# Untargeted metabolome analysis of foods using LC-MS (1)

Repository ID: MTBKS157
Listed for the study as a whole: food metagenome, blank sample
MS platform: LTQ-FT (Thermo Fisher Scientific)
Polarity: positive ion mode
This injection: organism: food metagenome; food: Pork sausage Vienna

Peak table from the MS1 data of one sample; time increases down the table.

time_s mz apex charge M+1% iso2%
1457 424.137 4.0e4 - - -
1461 199.988 2.8e4 - - -
1461 962.240 1.2e4 - - -
1461 610.562 5.5e3 - - -
1465 508.199 1.9e4 - - -
1465 562.070 1.2e4 - - -
1465 267.133 1.1e4 - - -
1465 516.970 9.7e3 - - -
1465 1124.111 9.7e3 - - -
1465 518.834 5.9e3 - - -
1465 456.260 5.0e3 - - -
1473 652.242 9.8e3 - - -
1473 234.079 6.2e3 - - -
1480 207.112 9.8e3 - - -
1480 556.362 9.0e3 - - -
1484 302.124 4.9e3 - - -
1487 166.086 7.3e4 1 12 -
1487 297.107 4.0e4 1 16 -
1487 562.950 1.0e4 - - -
1487 612.643 8.3e3 - - -
1490 465.161 1.3e4 - - -
1490 434.166 5.7e3 - - -
1494 436.342 5.0e3 - - -
1498 613.686 5.7e3 - - -
1501 311.123 1.2e4 - - -
1501 281.112 1.1e4 - - -
1510 367.149 2.8e4 - - -
1510 490.191 1.9e4 - - -
1521 394.127 1.9e4 - - -
1524 456.258 7.1e3 - - -
1524 229.154 2.6e3 - - -
1527 276.180 4.9e4 1 16 -
1527 198.185 7.8e3 - - -
1527 748.638 5.7e3 - - -
1531 332.090 3.1e3 - - -
1531 667.228 3.0e3 - - -
1540 219.134 9.0e3 - - -
1543 556.179 4.4e4 1 23 -
1543 207.159 4.3e3 - - -
1547 407.228 7.9e4 - - -
1547 406.127 1.3e4 - - -
1547 266.232 4.6e3 - - -
1547 204.068 2.4e3 - - -
1550 328.138 2.5e4 - - -
1550 456.759 4.3e3 - - -
1559 408.231 2.0e4 - - -
1559 374.211 8.2e3 - - -
1563 247.129 5.4e3 - - -
1568 544.516 1.1e4 - - -
1568 249.206 9.7e3 - - -
1578 967.422 2.1e4 - - -
1578 1124.111 1.4e4 - - -
1581 517.714 2.4e4 - - -
1581 562.950 2.2e4 - - -
1581 508.200 1.1e4 - - -
1581 520.710 1.1e4 - - -
1585 629.327 8.0e4 1 45 -
1585 556.362 3.3e4 1 40 -
1585 519.210 2.6e4 - - -
1585 750.201 2.2e4 - - -
1585 673.220 1.9e4 - - -
1585 563.832 1.5e4 - - -
1585 414.282 1.2e4 - - -
1588 331.165 3.0e4 - - -
1588 964.822 3.0e4 - - -
1588 675.745 2.1e4 - - -
1588 685.282 1.5e4 - - -
1588 748.638 1.5e4 - - -
1588 486.230 1.1e4 - - -
1591 207.112 8.2e4 - - -
1591 220.117 3.8e4 - - -
1591 614.737 2.7e4 - - -
1591 562.070 2.1e4 - - -
1591 516.972 2.0e4 - - -
1591 612.643 1.9e4 - - -
1591 518.461 1.7e4 - - -
1599 204.068 1.7e4 - - -
1599 613.693 9.8e3 - - -
1602 333.176 1.4e4 - - -
1602 466.260 4.2e3 - - -
1613 295.128 4.5e4 1 11 -
1618 517.717 9.2e3 - - -
1618 203.138 4.6e3 - - -
1623 608.091 4.6e4 2 73 -
1623 608.342 4.5e4 2 39 -
1623 486.876 3.0e4 - - -
1623 486.675 2.2e4 - - -
1623 487.076 2.0e4 - - -
1623 233.150 6.0e3 - - -
1629 553.248 9.5e3 - - -
1633 348.176 1.5e4 - - -
1633 390.187 6.9e3 - - -
1633 279.159 2.6e3 - - -
1642 430.242 1.3e4 - - -
1647 219.134 3.0e4 - - -
1656 1127.624 5.6e3 - - -
1656 518.836 3.9e3 - - -
1672 418.126 2.8e4 - - -
1672 246.144 1.1e4 - - -
1672 673.220 7.9e3 - - -
1675 519.209 1.1e4 - - -
1675 258.074 8.6e3 - - -
1675 613.819 6.3e3 - - -
1675 1122.340 6.2e3 - - -
1680 333.176 2.5e4 - - -
1680 407.731 1.5e4 - - -
1680 477.184 8.7e3 - - -
1680 1124.103 7.8e3 - - -
1680 560.757 4.9e3 - - -
1684 461.209 7.2e4 1 23 -
1684 242.099 1.7e4 - - -
1684 265.175 1.0e4 - - -
1684 814.454 8.0e3 - - -
1684 846.069 4.6e3 - - -
1688 384.114 4.1e4 - - -
1688 261.144 2.8e4 - - -
1691 247.128 5.3e4 1 11 -
1691 291.145 3.3e4 - - -
1691 472.268 2.8e3 - - -
1694 260.160 7.3e3 - - -
1698 223.107 2.2e4 - - -
1698 847.066 5.3e3 - - -
1702 520.711 5.9e3 - - -
1706 478.115 5.1e3 - - -
1709 561.193 7.7e3 - - -
1709 279.133 7.5e3 - - -
1719 232.154 6.8e4 - - -
1719 281.149 2.3e4 - - -
1719 516.970 7.8e3 - - -
1719 456.258 6.8e3 - - -
1724 569.067 4.6e4 - - -
1724 249.126 4.7e3 - - -
1729 366.111 5.3e4 1 15 -
1729 614.740 8.4e3 - - -
1734 189.123 1.9e4 - - -
1734 283.263 4.1e3 - - -
1738 233.150 3.1e4 - - -
1738 203.139 2.9e4 - - -
1738 195.088 3.1e3 - - -
1743 514.496 1.6e4 - - -
1743 436.136 6.2e3 - - -
1749 677.019 8.8e3 - - -
1753 747.086 8.8e3 - - -
1758 560.316 2.1e4 - - -
1758 560.065 1.9e4 - - -
1758 224.011 3.3e3 - - -
1763 305.124 3.5e4 - - -
1768 612.643 6.4e3 - - -
1768 392.287 6.3e3 - - -
1768 166.086 2.5e3 - - -
1772 325.210 7.2e3 - - -
1777 548.302 5.5e3 - - -
1781 222.087 2.2e4 - - -
1781 481.131 6.2e3 - - -
1781 207.158 3.3e3 - - -
1785 231.170 1.6e4 - - -
1785 562.822 9.4e3 - - -
1785 222.076 6.4e3 - - -
1791 847.058 6.9e3 - - -
1791 279.159 4.6e3 - - -
1795 291.100 9.2e4 1 13 -
1795 563.073 6.8e3 - - -
1795 846.066 6.7e3 - - -
1805 229.154 7.8e4 1 11 -
1809 962.236 1.5e4 - - -
1809 614.738 1.3e4 - - -
1809 1124.111 9.2e3 - - -
1809 203.139 8.2e3 - - -
1809 518.835 5.1e3 - - -
1809 145.049 4.3e3 - - -
1814 618.324 1.6e4 - - -
1814 750.200 1.4e4 - - -
1818 519.210 1.4e4 - - -
1827 291.145 6.4e4 - - -
1827 327.253 3.3e4 - - -
1827 642.680 1.1e4 - - -
1831 612.642 9.9e3 - - -
1843 869.204 2.5e4 2 64 -
1843 869.452 2.1e4 - - -
1843 767.154 1.2e4 - - -
1843 614.737 1.2e4 - - -
1843 868.953 9.9e3 - - -
1853 659.358 1.0e4 - - -
1858 738.258 2.1e4 1 55 -
1858 727.651 1.5e4 2 122 -
1864 472.276 2.7e4 - - -
1864 582.521 1.7e4 - - -
1864 728.403 1.5e4 - - -
1864 249.206 1.3e4 - - -
1864 392.288 6.8e3 - - -
1869 837.187 5.0e4 2 51 -
1869 836.937 2.7e4 2 158 -
1874 548.300 2.6e4 2 63 -
1874 815.681 2.5e4 - - -
1874 815.429 2.3e4 - - -
1879 745.427 4.3e4 - - -
1879 691.638 3.3e4 1 37 -
1879 199.987 1.9e4 - - -
1879 815.183 1.5e4 - - -
1879 601.333 1.0e4 - - -
1885 691.888 5.9e4 2 43 -
1885 692.137 4.9e4 - - -
1885 659.874 1.9e4 - - -
1891 253.118 3.4e4 - - -
1891 203.139 3.0e4 - - -
1891 553.909 1.2e4 - - -
1891 660.126 7.0e3 - - -
1896 1001.495 5.4e4 - - -
1896 1001.998 2.7e4 - - -
1896 962.240 2.0e4 - - -
1896 1000.995 2.0e4 - - -
1896 393.584 1.1e4 - - -
1896 287.222 6.8e3 - - -
1902 1001.244 3.9e4 2 102 -
1902 276.180 3.2e4 - - -
1902 786.160 2.9e4 1 50 -
1902 568.619 1.1e4 - - -
1907 576.723 8.8e4 - - -
1907 280.129 1.7e4 - - -
1912 576.122 7.5e4 1 18 -
1912 959.864 3.7e4 - - -
1912 576.924 2.9e4 - - -
1912 960.202 2.8e4 - - -
1912 698.643 2.5e4 - - -
1912 960.533 1.8e4 - - -
1918 738.258 7.3e4 - - -
1918 261.144 3.0e4 - - -
1918 698.395 2.3e4 - - -
1918 698.142 1.6e4 - - -
1918 367.148 1.3e4 - - -
1923 183.086 8.4e3 - - -
1928 724.651 3.0e4 - - -
1928 263.142 2.2e4 - - -
1933 547.913 7.4e4 - - -
1933 911.514 6.4e4 3 164 -
1933 324.207 3.3e4 - - -
1933 750.201 2.1e4 - - -
1933 610.565 1.0e4 - - -
1933 392.290 4.7e3 - - -
1938 547.311 8.8e4 - - -
1938 548.112 3.4e4 - - -
1938 658.354 2.9e4 1 42 -
1938 223.107 1.7e4 - - -
1938 966.110 1.1e4 - - -
1943 828.087 3.8e4 - - -
1943 435.575 1.9e4 - - -
1943 562.070 1.8e4 - - -
1943 561.194 1.8e4 - - -
1948 673.216 3.3e4 - - -
1948 577.194 2.1e4 - - -
1948 295.129 1.6e4 - - -
1953 733.396 5.3e4 - - -
1958 276.180 6.6e4 - - -
1958 741.149 1.8e4 - - -
1958 267.133 1.5e4 - - -
1958 448.922 1.1e4 - - -
1963 672.875 6.3e4 2 74 -
1963 630.350 4.1e4 2 75 -
1963 393.586 1.7e4 - - -
1963 576.316 1.6e4 - - -
1963 266.232 7.1e3 - - -
1969 1084.050 8.6e4 2 112 -
1969 291.101 7.2e4 - - -
1969 237.123 5.8e4 - - -
1969 786.162 5.7e4 1 43 -
1969 729.377 2.9e4 - - -
1974 729.901 1.3e4 1 69 -
1980 752.877 1.5e4 - - -
1985 727.705 5.5e4 3 129 -
1985 1091.069 2.1e4 1 82 -
1990 678.875 2.1e4 - - -
1990 563.832 1.5e4 - - -
1994 188.070 4.1e4 - - -
1994 964.822 3.1e4 - - -
1994 261.144 2.8e4 - - -
1994 967.411 2.5e4 - - -
1994 246.124 2.4e4 - - -
1994 519.209 2.3e4 - - -
1994 1120.602 2.0e4 - - -
1994 1124.095 1.7e4 - - -
1994 561.192 1.7e4 - - -
1998 295.128 5.8e4 - - -
1998 738.366 2.7e4 1 67 -
1998 747.085 2.1e4 - - -
1998 614.736 2.0e4 - - -
1998 595.374 1.9e4 - - -
1998 751.769 1.2e4 - - -
2002 675.751 1.5e4 - - -
2002 613.689 1.5e4 - - -
2002 518.462 1.5e4 - - -
2002 518.835 1.2e4 - - -
2007 561.990 4.2e4 3 77 -
2007 683.881 2.2e4 - - -
2016 960.952 7.9e3 - - -
2022 602.607 4.8e4 - - -
2022 341.270 4.8e4 - - -
2022 791.431 3.9e4 2 83 -
2032 755.757 4.4e4 - - -
2037 551.636 6.4e4 3 94 -
2037 632.002 1.2e4 3 129 -
2043 947.999 2.4e4 - - -
2043 524.304 1.6e4 - - -
2048 924.445 2.0e4 - - -
2058 547.946 2.5e4 - - -
2058 875.474 2.2e4 2 115 -
2064 852.442 4.2e4 3 115 -
2070 927.705 4.0e4 2 99 -
2070 927.956 4.0e4 2 56 -
2070 750.199 2.8e4 - - -
2070 244.154 2.4e4 - - -
2070 853.444 2.3e4 - - -
2070 199.988 1.3e4 - - -
2075 517.715 2.4e4 - - -
2075 855.187 2.3e4 - - -
2075 866.630 1.6e4 - - -
2075 748.639 1.6e4 - - -
2080 623.351 8.0e4 - - -
2080 713.916 6.9e4 - - -
2080 671.694 5.5e4 1 25 -
2080 672.364 4.3e4 - - -
2080 1007.038 3.0e4 - - -
2080 854.935 2.7e4 - - -
2080 612.649 1.8e4 - - -
2080 673.218 1.8e4 - - -
2085 261.090 2.9e4 - - -
2085 963.510 2.4e4 - - -
2085 614.736 2.3e4 - - -
2085 952.796 2.2e4 - - -
2085 688.139 2.2e4 - - -
2085 415.220 1.8e4 - - -
2085 249.206 1.4e4 - - -
2091 641.023 1.5e4 3 162 -
2096 609.325 4.3e4 1 38 -
2096 457.181 3.8e4 - - -
2096 866.799 2.2e4 - - -
2096 677.018 1.8e4 - - -
2096 613.693 1.4e4 - - -
2107 561.192 1.5e4 - - -
2112 683.289 3.2e4 1 31 -
2117 920.204 1.6e4 - - -
2117 266.232 8.9e3 - - -
2122 783.421 3.6e4 - - -
2127 457.112 2.8e4 - - -
2142 837.207 3.7e4 - - -
2142 1014.024 1.9e4 - - -
2142 610.564 1.5e4 - - -
2148 857.707 3.3e4 - - -
2148 295.165 2.1e4 - - -
2148 837.710 1.3e4 - - -
2148 1122.338 1.2e4 - - -
2151 836.956 3.8e4 2 68 -
2151 612.643 1.5e4 - - -
2156 726.741 5.0e4 - - -
2156 561.193 1.8e4 - - -
2156 1120.601 1.6e4 - - -
2156 958.511 7.8e3 - - -
2161 783.754 2.6e4 3 119 -
2161 747.387 1.8e4 - - -
2166 263.140 1.9e4 - - -
2166 748.643 1.4e4 - - -
2170 477.301 6.5e4 3 63 -
2175 783.413 3.6e4 1 74 -
2175 885.483 1.9e4 - - -
2175 881.976 1.6e4 - - -
2180 849.964 3.0e4 2 95 -
2180 850.205 2.4e4 - - -
2186 942.009 3.7e4 - - -
2186 975.770 2.6e4 - - -
2186 976.029 2.5e4 - - -
2186 885.730 1.8e4 - - -
2186 973.529 1.2e4 - - -
2191 941.757 2.8e4 - - -
2191 673.219 2.1e4 - - -
2191 952.254 1.5e4 - - -
2196 952.767 5.2e4 - - -
2196 872.959 3.5e4 - - -
2196 952.521 3.4e4 2 105 -
2196 759.201 3.3e4 - - -
2196 516.971 2.0e4 - - -
2196 632.508 1.4e4 - - -
2201 759.010 4.7e4 - - -
2201 758.805 3.3e4 - - -
2201 964.818 3.1e4 - - -
2201 759.210 2.8e4 - - -
2201 759.415 2.5e4 - - -
2201 1264.344 2.4e4 - - -
2201 346.197 1.4e4 - - -
2207 246.170 4.6e4 - - -
2207 614.736 2.5e4 - - -
2207 562.950 2.3e4 - - -
2207 562.071 2.3e4 - - -
2207 519.210 2.3e4 - - -
2207 694.376 2.1e4 - - -
2207 1264.674 1.9e4 - - -
2212 517.715 2.2e4 - - -
2212 748.636 2.1e4 - - -
2212 392.287 7.8e3 - - -
2217 905.400 3.6e4 - - -
2217 613.691 1.9e4 - - -
2223 595.166 3.7e4 - - -
